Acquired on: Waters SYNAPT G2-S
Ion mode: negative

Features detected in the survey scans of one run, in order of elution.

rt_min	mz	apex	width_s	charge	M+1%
0.12	268.867	1.6e2	17	-	-
0.14	297.898	1.3e2	5	-	-
0.16	279.854	1.7e2	6	-	-
0.17	440.888	2.2e2	12	-	-
0.17	324.858	1.6e2	9	-	-
0.19	256.953	1.6e2	19	-	-
0.22	339.196	1.3e2	8	-	-
0.24	446.158	1.7e2	11	-	-
0.24	263.864	1.6e2	11	-	-
0.24	392.845	1.5e2	9	-	-
0.24	186.928	1.1e2	7	-	-
0.24	492.804	7.4e1	9	-	-
0.25	262.855	1.7e2	9	-	-
0.27	375.878	2.0e2	11	-	-
0.27	391.844	1.6e2	12	-	-
0.27	151.012	9.0e1	8	-	-
0.29	385.188	1.7e2	31	-	-
0.29	284.265	1.2e2	9	-	-
0.31	210.948	1.6e2	12	-	-
0.31	256.235	1.5e2	16	-	-
0.32	397.856	1.3e2	14	-	-
0.32	236.927	1.2e2	17	-	-
0.32	233.928	9.0e1	5	-	-
0.34	178.051	1.8e2	21	-	-
0.37	146.934	2.4e2	9	-	-
0.37	241.900	1.8e2	11	-	-
0.37	248.900	1.4e2	10	-	-
0.37	205.933	1.2e2	18	-	-
0.40	149.907	1.3e2	20	-	-
0.42	218.981	1.2e2	6	-	-
0.44	159.893	1.9e2	11	-	-
0.45	339.199	1.5e2	16	-	-
0.45	134.988	1.2e2	9	-	-
0.47	167.918	2.6e2	11	-	-
0.47	375.874	2.2e2	11	-	-
0.49	184.877	2.2e2	8	-	-
0.49	394.888	1.4e2	12	-	-
0.51	120.937	1.4e2	4	-	-
0.52	424.815	1.9e2	34	-	-
0.52	164.895	1.2e2	19	-	-
